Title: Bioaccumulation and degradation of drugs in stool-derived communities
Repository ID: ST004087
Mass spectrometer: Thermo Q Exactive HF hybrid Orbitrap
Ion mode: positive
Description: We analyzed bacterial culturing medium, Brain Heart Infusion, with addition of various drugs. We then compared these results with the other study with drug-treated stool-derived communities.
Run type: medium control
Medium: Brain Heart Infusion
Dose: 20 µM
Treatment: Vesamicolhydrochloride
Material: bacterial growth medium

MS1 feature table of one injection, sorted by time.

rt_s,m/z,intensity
21,364.7979,1.3e6
21,145.9544,1.3e6
21,407.8247,1.2e6
21,128.9510,1.2e6
21,161.9698,1.1e6
21,116.9722,9.2e5
21,95.9738,8.5e5
21,130.9666,8.4e5
21,291.8846,8.1e5
21,357.8235,7.6e5
21,210.0585,6.8e5
21,183.9850,5.5e5
21,462.7274,5.3e5
21,177.9798,5.1e5
21,108.5178,5.0e5
21,98.9618,4.8e5
21,377.8294,4.8e5
21,384.8088,4.6e5
21,163.9651,4.6e5
21,96.9616,4.4e5
21,503.7536,4.0e5
21,309.8955,3.9e5
21,437.8144,3.8e5
21,368.7939,3.8e5
21,112.9563,3.5e5
21,326.9203,2.5e6
21,181.9884,2.2e6
21,405.8244,1.3e6
21,142.9913,1.0e6
21,327.9183,9.6e5
21,107.0706,8.0e5
21,107.5176,6.2e5
21,400.8456,4.4e5
21,304.9028,4.1e5
21,313.9290,4.1e5
21,125.9724,4.0e5
21,692.3456,1.8e6
21,125.0711,1.6e6
21,166.0976,1.5e6
21,680.4808,1.3e6
21,180.1595,1.3e6
21,708.5118,1.2e6
21,536.1657,9.8e5
21,332.9113,9.4e5
21,433.8195,9.1e5
21,355.8763,7.7e5
21,129.9588,7.5e5
21,209.9462,5.4e5
21,89.0601,4.8e5
21,628.5504,4.4e5
21,182.0223,3.7e5
21,137.9879,3.4e5
22,124.0871,3.0e6
22,201.9912,7.1e5
22,663.4538,6.4e5
22,228.0075,5.2e5
22,488.1942,1.4e6
22,490.1923,7.1e5
22,279.1592,4.3e5
22,402.2854,3.4e5
23,614.4639,2.5e6
23,358.2016,2.2e6
23,205.1436,2.0e6
23,605.3924,1.5e6
23,477.3650,1.3e6
23,325.2012,5.2e5
23,139.9988,4.7e5
23,399.2238,3.8e5
23,70.0657,3.6e5
23,92.0373,3.6e5
23,630.4585,3.4e5
23,351.2354,4.0e6
23,86.0969,3.6e6
23,87.0445,2.5e6
23,338.3421,1.7e6
23,367.2306,1.2e6
23,220.1697,1.1e6
23,177.1122,1.0e6
23,207.1381,7.3e5
23,460.3105,6.7e5
23,602.4273,6.1e5
23,585.4007,4.5e5
23,158.1540,4.4e5
23,537.5357,3.9e5
23,559.1656,3.2e6
23,179.1544,3.1e6
23,600.1923,2.8e6
23,454.2618,2.2e6
23,213.1388,2.0e6
23,217.1073,1.5e6
23,239.1280,1.1e6
23,163.0755,9.4e5
23,393.2200,8.2e5
23,165.1388,7.7e5
23,380.3375,6.8e5
23,271.1589,5.2e5
23,188.1283,4.4e5
23,206.1178,3.4e5
24,211.0868,4.5e6
24,172.9565,3.7e6
24,331.2846,3.7e6
24,234.1324,2.3e6
24,359.3159,2.2e6
24,130.0501,2.0e6
24,135.0919,1.8e6
24,592.3900,1.7e6
24,250.1649,1.7e6
24,500.2674,1.4e6
24,174.9535,1.2e6
24,248.1478,1.1e6
24,147.1129,9.8e5
24,313.2738,9.6e5
24,175.1191,9.6e5
24,178.1227,9.4e5
24,602.1931,8.6e5
24,188.0006,8.5e5
24,213.9832,7.9e5
24,199.9754,7.5e5
24,641.2697,6.3e5
24,341.9240,6.1e5
24,424.3638,5.6e5
24,355.2845,4.1e6
24,531.1344,3.6e6
24,395.2772,3.3e6
24,373.2951,3.2e6
24,572.1611,3.2e6
24,426.2304,2.9e6
24,472.2361,2.0e6
24,369.2461,1.9e6
24,348.3112,1.8e6
24,391.2921,9.5e5
24,64.0163,8.5e5
24,433.2112,8.2e5
24,376.3425,7.9e5
25,119.0858,4.5e6
25,345.2639,3.9e6
25,311.1855,2.5e6
25,138.1108,1.4e6
25,150.0915,1.1e6
25,135.0806,1.1e6
25,262.0746,9.2e5
25,401.2403,8.6e5
25,228.1960,8.4e5
25,255.1593,3.3e5
25,149.1174,4.2e6
25,151.0755,2.7e6
25,223.9885,2.2e6
25,73.0653,2.1e6
25,473.2653,1.9e6
25,146.0601,1.4e6
25,91.0547,1.3e6
25,209.1650,1.2e6
25,164.1071,1.1e6
25,226.0122,1.1e6
25,236.1283,1.1e6
25,427.3036,9.3e5
25,251.1856,9.1e5
25,137.0711,7.1e5
25,243.1494,7.0e5
25,186.1489,5.4e5
25,308.1972,5.3e5
25,227.1755,3.8e6
25,181.1336,3.7e6
25,231.0939,3.2e6
25,138.0915,3.1e6
25,207.1858,3.0e6
25,111.0205,2.6e6
25,422.3479,2.5e6
25,179.1543,2.4e6
25,224.0118,2.0e6
25,256.1594,2.0e6
25,135.1017,2.0e6
25,110.5221,1.9e6
25,138.0551,1.9e6
25,170.1177,1.8e6
25,368.1271,1.6e6
25,184.1333,1.6e6
25,218.1177,1.6e6
25,274.2742,1.6e6
25,166.0976,1.5e6
25,230.1178,1.5e6
25,130.1592,1.5e6
25,253.1548,1.5e6
25,267.1706,1.4e6
25,219.1129,1.4e6
25,195.1494,1.3e6
25,120.0446,1.3e6
25,194.1177,1.2e6
25,182.1177,1.2e6
25,166.1228,1.2e6
25,242.2842,1.2e6
25,241.0972,1.1e6
25,112.0182,1.1e6
25,450.3795,1.0e6
25,223.1442,1.0e6
25,317.2078,9.8e5
25,192.1020,9.5e5
25,169.9774,9.3e5
25,191.1180,9.2e5
25,340.1662,9.1e5
